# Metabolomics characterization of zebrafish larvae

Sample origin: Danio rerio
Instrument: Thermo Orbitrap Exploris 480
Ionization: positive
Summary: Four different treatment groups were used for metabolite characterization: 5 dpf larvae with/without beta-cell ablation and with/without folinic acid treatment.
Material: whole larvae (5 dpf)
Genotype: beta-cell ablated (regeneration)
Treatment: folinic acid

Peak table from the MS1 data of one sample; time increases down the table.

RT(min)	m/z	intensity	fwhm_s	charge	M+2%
6.77	136.087	4.4e5	5	-	-
6.77	204.044	3.0e5	7	-	-
6.77	119.055	2.4e5	6	-	-
6.77	274.055	2.2e5	5	-	-
6.77	259.086	2.1e5	8	-	-
6.77	541.202	1.5e5	5	1	-
6.77	505.301	8.7e4	6	-	-
6.77	457.266	8.2e4	9	-	-
6.78	266.075	4.9e5	5	-	-
6.78	255.111	2.4e5	6	-	-
6.78	224.092	1.7e5	6	-	-
6.78	251.137	1.3e5	7	-	-
6.78	260.039	1.2e5	5	-	-
6.78	277.093	1.1e5	5	-	-
6.78	294.070	1.0e5	5	-	-
6.78	269.124	8.7e4	6	-	-
6.78	282.049	8.6e4	4	-	-
6.78	383.167	8.3e4	5	-	-
6.79	122.081	1.1e5	26	-	-
6.80	297.102	4.1e5	7	1	-
6.80	273.048	2.9e5	3	-	-
6.80	416.261	2.4e5	4	1	-
6.80	77.091	2.3e5	20	-	-
6.80	267.095	1.9e5	3	-	-
6.80	276.181	1.7e5	7	-	-
6.80	175.119	1.6e5	9	-	-
6.80	352.185	1.4e5	8	-	-
6.80	450.245	1.3e5	5	1	-
6.80	176.139	1.1e5	7	-	-
6.80	235.050	1.1e5	5	-	-
6.80	278.086	1.0e5	5	-	-
6.80	314.167	9.7e4	4	-	-
6.80	415.085	9.0e4	7	-	-
6.80	405.123	8.7e4	5	-	-
6.80	294.081	8.7e4	5	-	-
6.81	270.120	5.8e5	5	1	-
6.81	133.099	4.1e5	7	-	-
6.81	342.170	3.7e5	5	-	-
6.81	255.119	3.3e5	7	1	20
6.81	366.187	2.1e5	4	1	-
6.81	326.193	1.9e5	5	-	-
6.81	233.150	1.7e5	13	-	-
6.81	345.187	1.4e5	5	-	-
6.81	296.124	1.3e5	5	-	-
6.81	176.066	1.2e5	5	-	-
6.81	528.397	9.6e4	6	-	-
6.81	173.128	9.3e4	7	-	-
6.81	271.097	9.1e4	6	-	-
6.81	89.731	8.9e4	7	-	-
6.82	256.104	5.8e5	5	1	-
6.82	330.203	4.0e5	10	1	-
6.82	189.087	3.5e5	3	-	-
6.82	211.069	2.9e5	4	-	-
6.82	290.135	1.8e5	7	-	-
6.82	126.066	1.4e5	6	-	-
6.82	116.071	1.4e5	23	-	-
6.82	220.087	1.3e5	3	-	-
6.82	214.093	1.2e5	7	-	-
6.82	198.105	1.1e5	4	-	-
6.82	246.145	1.1e5	7	-	-
6.82	488.309	8.7e4	7	-	-
6.83	272.099	4.2e5	6	1	-
6.83	239.103	1.3e5	4	-	-
6.83	379.104	1.3e5	7	-	-
6.83	450.106	1.3e5	5	-	-
6.83	359.229	1.2e5	7	-	-
6.84	284.233	4.7e5	7	1	6
6.84	369.123	2.8e5	5	1	-
6.84	429.127	1.0e5	5	-	-
6.84	453.194	1.0e5	7	-	-
6.84	279.134	8.9e4	11	-	-
6.86	142.620	1.8e5	6	-	-
6.87	275.160	3.2e5	5	1	-
6.87	242.075	1.3e5	7	-	-
6.87	169.036	1.1e5	4	-	-
6.87	292.053	1.0e5	5	-	-
6.88	133.061	6.5e5	5	-	-
6.88	428.124	5.3e5	6	-	-
6.88	241.082	2.1e5	5	-	-
6.88	347.117	1.9e5	7	-	-
6.88	413.141	1.7e5	5	-	-
6.88	172.097	1.2e5	6	-	-
6.88	147.115	9.5e4	4	-	-
6.89	389.203	5.4e5	5	1	-
6.89	149.080	5.1e5	5	-	-
6.89	219.134	3.7e5	8	1	-
6.89	260.161	2.8e5	4	-	-
6.89	280.090	2.7e5	5	-	-
6.89	288.112	2.0e5	5	-	-
6.89	186.112	1.7e5	5	-	-
6.89	158.117	1.2e5	12	-	-
6.89	218.102	1.2e5	4	-	-
6.89	277.096	1.0e5	4	-	-
6.89	228.129	8.9e4	4	-	-
6.89	140.037	8.3e4	5	-	-
6.90	311.098	3.3e5	4	-	-
6.90	317.230	1.8e5	13	-	-
6.90	374.229	1.4e5	9	-	-
6.90	130.086	1.2e5	9	-	-
6.90	477.238	1.0e5	5	-	-
6.91	306.081	2.8e5	4	1	-
6.91	199.144	1.2e5	3	-	-
6.91	416.261	9.6e4	3	-	-
6.92	335.132	8.5e5	5	-	-
6.92	203.139	7.0e5	11	1	-
6.92	139.119	5.8e5	14	-	-
6.92	475.276	4.1e5	4	1	-
6.92	110.071	2.5e5	3	-	-
6.92	334.128	1.8e5	5	-	-
6.92	307.177	1.2e5	5	-	-
6.92	371.083	1.2e5	14	-	-
6.92	199.059	1.2e5	3	-	-
6.92	204.028	1.1e5	3	-	-
6.92	230.139	1.0e5	3	-	-
6.92	175.071	9.6e4	5	-	-
6.92	357.114	8.3e4	3	-	-
6.94	177.078	8.3e5	5	-	-
6.94	164.057	5.3e5	7	-	-
6.94	183.062	2.3e5	34	-	-
6.94	461.261	1.8e5	5	-	-
6.94	224.092	1.7e5	7	-	-
6.94	167.069	1.4e5	7	-	-
6.94	224.125	1.3e5	4	-	-
6.94	176.075	1.1e5	7	-	-
6.94	199.039	1.0e5	17	-	-
6.94	120.066	8.8e4	6	-	-
6.95	431.250	8.0e5	6	1	-
6.95	119.082	3.6e5	4	-	-
6.95	385.183	2.7e5	5	-	-
6.95	498.242	1.8e5	5	-	-
6.95	316.161	1.3e5	3	-	-
6.95	92.110	1.2e5	6	-	-
6.95	351.151	1.1e5	4	-	-
6.95	165.065	8.9e4	6	-	-
6.95	360.213	8.5e4	5	-	-
6.96	160.097	8.8e5	4	-	-
6.96	181.028	8.7e5	46	-	-
6.96	276.071	6.6e5	8	1	-
6.96	256.141	3.3e5	4	-	-
6.96	363.153	1.6e5	5	-	-
6.96	158.129	1.6e5	13	-	-
6.96	385.135	1.3e5	3	-	-
6.97	236.043	3.8e5	5	-	-
6.97	574.288	3.6e5	7	1	-
6.97	417.151	2.5e5	4	-	-
6.97	395.168	1.9e5	3	-	-
6.97	179.064	1.2e5	23	-	-
6.97	153.089	1.0e5	5	-	-
6.97	102.037	1.0e5	3	-	-
6.97	95.060	9.9e4	13	-	-
6.97	503.192	9.7e4	5	-	-
6.98	437.189	6.4e5	3	-	-
6.98	196.083	4.1e5	5	-	-
6.98	194.067	3.4e5	7	-	-
6.98	296.056	2.3e5	5	-	-
6.98	417.136	2.2e5	9	-	-
6.98	216.080	1.8e5	6	-	-
6.98	148.043	1.8e5	5	-	-
6.98	292.044	1.6e5	7	-	-
6.98	378.136	1.3e5	5	-	-
6.98	134.035	1.3e5	9	-	-
6.98	114.091	1.2e5	5	-	-
6.98	433.115	9.9e4	4	-	-
6.99	118.080	5.3e5	2	-	-
6.99	280.078	4.1e5	5	-	-
6.99	501.193	2.3e5	5	-	-
6.99	200.023	9.0e4	26	-	-
6.99	479.212	8.6e4	4	-	-
7.00	118.080	7.8e5	5	-	-
7.00	156.072	5.7e5	7	-	-
7.00	222.098	2.9e5	6	-	-
7.00	241.106	2.6e5	5	-	-
7.00	278.065	2.5e5	5	-	-
7.00	335.218	1.6e5	2	-	-
7.00	198.062	1.6e5	5	-	-
7.00	253.078	1.2e5	3	-	-
7.00	255.085	1.0e5	3	-	-
7.00	151.065	8.4e4	5	-	-
7.01	208.047	6.7e5	5	-	-
7.01	247.058	5.4e5	5	-	-
7.01	210.062	4.6e5	7	-	-
7.01	158.012	2.1e5	43	-	-
7.01	379.170	1.8e5	3	-	-
7.01	403.140	1.2e5	4	-	-
7.01	232.049	1.1e5	6	-	-
7.01	263.196	8.5e4	4	-	-
7.01	242.186	8.5e4	9	-	-
7.03	233.186	5.2e5	4	-	-
7.03	116.107	4.1e5	5	-	-
7.03	82.053	2.7e5	8	-	-
7.03	151.058	1.9e5	7	-	-
7.03	135.027	1.2e5	7	-	-
7.04	273.121	2.4e5	4	-	-
7.04	102.055	1.9e5	8	-	-
7.04	249.181	1.9e5	5	-	-
7.04	216.055	1.8e5	4	-	-
7.04	424.120	1.2e5	5	-	-
7.04	331.198	1.1e5	7	-	-
7.05	168.090	1.1e5	7	-	-
7.06	236.163	4.6e5	5	-	-
7.06	450.133	1.8e5	5	-	-
7.06	414.140	1.6e5	4	-	-
7.06	200.077	1.3e5	5	-	-
7.06	329.182	1.1e5	7	-	-
7.06	177.055	9.0e4	4	-	-
7.07	261.181	7.0e5	5	-	-
7.07	156.042	6.2e5	7	-	-
7.07	295.129	6.0e5	7	1	-
7.07	149.060	3.8e5	5	-	-
7.07	153.055	2.8e5	6	-	-
7.07	287.061	1.8e5	7	-	-
7.07	199.999	9.6e4	51	-	-
7.07	346.055	8.3e4	3	-	-
7.08	162.076	2.9e5	6	-	-
7.08	512.308	2.2e5	9	-	-
7.08	242.051	1.3e5	10	-	-
7.08	352.103	1.2e5	8	-	-
7.08	457.265	1.1e5	9	-	-
7.08	301.046	1.1e5	6	-	-
7.08	184.045	8.9e4	16	-	-
7.09	140.002	5.5e5	46	-	-
7.09	183.078	2.1e5	3	-	-
7.09	124.024	1.7e5	28	-	-
7.09	401.130	1.3e5	3	-	-
7.09	199.001	1.3e5	14	-	-
7.10	384.129	7.4e5	8	1	-
7.10	296.084	4.4e5	3	-	-
7.10	142.035	2.9e5	45	-	-
7.10	264.072	1.6e5	5	-	-
7.10	280.049	1.6e5	7	-	-
7.10	198.111	1.4e5	7	-	-
7.10	198.062	1.3e5	3	-	-
7.10	91.054	9.6e4	6	-	-
7.10	516.165	9.2e4	3	-	-
7.10	257.128	8.8e4	9	-	-
7.12	840.190	8.1e5	5	-	-
7.12	839.187	3.5e5	5	-	-
7.12	361.140	2.5e5	5	-	-
7.12	223.108	1.6e5	4	-	-
7.12	838.183	1.5e5	5	-	-
7.12	286.107	1.4e5	3	-	-
7.12	107.049	1.3e5	7	-	-
7.12	193.073	1.2e5	6	-	-
7.12	360.213	1.2e5	8	-	-
7.12	199.078	1.1e5	4	-	-
7.12	206.081	1.1e5	5	-	-
7.12	153.085	9.3e4	5	-	-
7.13	119.049	6.0e5	7	1	-
7.13	150.112	2.8e5	4	-	-
7.13	337.107	1.0e5	5	-	-
7.13	329.065	1.0e5	4	-	-
7.13	166.054	8.5e4	8	-	-
7.13	199.144	8.3e4	9	-	-
7.14	150.077	5.5e5	5	-	-
7.14	192.109	4.5e5	7	-	-
7.14	334.140	3.6e5	6	-	-
7.14	217.118	1.3e5	4	-	-
7.14	345.043	1.1e5	3	-	-
7.14	154.072	8.3e4	7	-	-
7.15	148.097	8.4e5	6	-	-
7.15	557.125	6.6e5	4	1	12
7.15	682.140	3.7e5	3	-	-
7.15	387.036	2.3e5	4	-	-
7.15	332.182	1.9e5	9	-	-
7.15	807.155	1.6e5	3	-	-
7.15	413.998	1.4e5	3	-	-
7.15	95.060	1.0e5	3	-	-
7.16	174.112	4.8e5	5	-	-
7.16	148.004	4.6e5	5	-	-
7.16	167.048	2.7e5	30	-	-
7.16	376.051	2.5e5	3	-	-
7.16	773.077	2.2e5	5	-	-
7.16	300.108	1.7e5	8	-	-
7.16	230.045	1.6e5	5	-	-
7.16	108.011	1.4e5	5	-	-
7.16	246.022	1.3e5	3	-	-
7.16	85.028	1.2e5	3	-	-
7.16	300.121	1.2e5	3	-	-
7.16	270.064	1.1e5	4	-	-
7.16	408.177	9.9e4	7	-	-
7.16	163.978	9.7e4	6	-	-
7.16	95.049	8.2e4	7	-	-
7.17	796.172	8.8e5	5	-	-
7.17	239.106	8.2e5	5	-	-
7.17	249.115	7.3e5	4	-	-
7.17	116.071	6.1e5	2	-	-
7.17	281.113	5.2e5	5	-	-
7.17	795.170	4.8e5	5	-	-
7.17	158.154	4.3e5	4	-	-
7.17	501.066	3.1e5	3	-	-
7.17	493.130	2.6e5	3	-	-
7.17	82.053	2.4e5	5	-	-
7.17	398.034	2.1e5	5	-	-
7.17	523.049	1.9e5	5	-	-
7.17	127.021	1.8e5	3	-	-
7.17	302.211	1.6e5	9	-	-
7.17	794.166	1.6e5	5	-	-
7.17	562.251	1.3e5	3	-	-
7.17	626.081	1.3e5	3	-	-
7.17	241.103	1.3e5	5	-	-
7.17	335.091	1.2e5	8	-	-
7.17	398.020	1.2e5	4	-	-
7.17	388.035	1.1e5	3	-	-
7.17	277.103	1.0e5	3	-	-
7.17	122.081	8.5e4	5	-	-
7.17	204.995	8.3e4	3	-	-
7.18	260.161	5.0e5	9	-	-
7.18	552.106	2.9e5	3	-	-
7.18	205.120	2.9e5	6	-	-
7.18	564.230	2.3e5	4	-	-
7.18	358.136	2.3e5	3	-	-
7.18	76.088	2.3e5	5	-	-
7.18	391.158	1.8e5	3	-	-
7.18	233.077	1.5e5	3	-	-
7.18	85.029	1.4e5	3	-	-
7.18	316.187	1.3e5	15	-	-
7.18	253.118	1.2e5	10	-	-
7.18	488.271	1.1e5	3	-	-
7.18	259.093	9.3e4	3	-	-
7.18	786.166	8.7e4	3	-	-
7.18	111.055	8.2e4	16	-	-
7.19	288.075	8.6e5	6	1	9
7.19	378.133	5.5e5	4	1	-
7.19	176.055	4.0e5	4	-	-
7.19	555.824	3.5e5	3	2	-
7.19	273.145	3.3e5	5	-	-
7.19	122.093	2.7e5	5	-	-
7.19	141.066	2.6e5	10	-	-
7.19	206.066	2.6e5	5	-	-
7.19	301.090	2.4e5	3	-	-
7.19	263.088	2.2e5	3	-	-
7.19	156.033	2.2e5	5	-	-
7.19	205.071	2.1e5	7	-	-
7.19	279.157	1.7e5	7	-	-
7.19	822.228	1.5e5	3	-	-
7.19	304.114	1.4e5	3	-	-
7.19	306.075	8.7e4	4	-	-
7.19	126.104	8.3e4	6	-	-
7.21	475.240	6.0e5	4	1	-
7.21	319.100	3.9e5	4	-	-
7.21	374.131	3.5e5	4	-	-
7.21	233.150	3.5e5	5	-	-
7.21	302.121	2.5e5	4	-	-
7.21	384.115	2.4e5	3	-	-
7.21	197.078	1.9e5	5	-	-
7.21	360.126	1.7e5	4	-	-
7.21	117.030	1.6e5	5	-	-
7.21	377.242	1.4e5	7	-	-
7.21	252.073	1.4e5	3	-	-
7.21	74.024	1.3e5	6	-	-
7.21	327.130	1.3e5	3	-	-
7.21	318.123	1.3e5	3	-	-
7.21	346.198	1.2e5	7	-	-
7.21	305.108	9.1e4	3	-	-
7.21	538.251	8.3e4	3	-	-
7.22	134.056	7.2e5	6	-	-
7.22	347.094	5.7e5	5	-	-
7.22	378.205	3.3e5	4	-	-
7.22	555.277	3.2e5	4	-	-
7.22	215.018	1.4e5	4	-	-
7.22	363.126	1.3e5	3	-	-
7.22	241.085	1.2e5	3	-	-
7.22	530.246	1.2e5	4	-	-
7.22	367.128	1.1e5	3	-	-
7.22	457.112	1.1e5	4	-	-
7.22	802.383	1.1e5	4	-	-
7.22	152.057	1.1e5	6	-	-
7.22	343.160	1.0e5	3	-	-
7.22	184.125	8.9e4	6	-	-
7.23	458.225	6.4e5	4	1	-
7.23	364.129	5.3e5	4	-	-
7.23	175.108	4.8e5	7	-	-
7.23	318.166	2.4e5	7	-	-
7.23	401.061	1.7e5	3	-	-
7.23	788.368	1.6e5	4	-	-
7.23	523.164	1.2e5	3	-	-
7.23	304.010	1.1e5	6	-	-
7.24	288.142	7.0e5	4	-	-
7.24	679.345	7.0e5	4	-	-
7.24	311.124	6.6e5	5	1	-
7.24	310.113	6.2e5	3	-	-
7.24	213.123	4.4e5	5	-	-
7.24	305.098	4.2e5	3	-	-
7.24	229.105	4.2e5	7	-	-
7.24	372.151	3.8e5	3	1	-
7.24	556.260	3.6e5	4	1	-
7.24	461.224	3.6e5	3	1	-
7.24	678.342	3.5e5	3	-	-
7.24	390.187	3.5e5	4	-	-
7.24	304.137	3.3e5	4	-	-
7.24	274.176	3.2e5	5	-	-
7.24	292.125	3.1e5	4	-	-
7.24	274.092	2.8e5	4	-	-
7.24	703.168	2.8e5	4	-	-
7.24	546.277	2.4e5	4	-	-
7.24	279.101	2.3e5	4	-	-
7.24	344.182	2.2e5	18	-	-
7.24	473.224	2.0e5	5	-	-
7.24	375.115	1.8e5	3	-	-
7.24	550.242	1.6e5	3	-	-
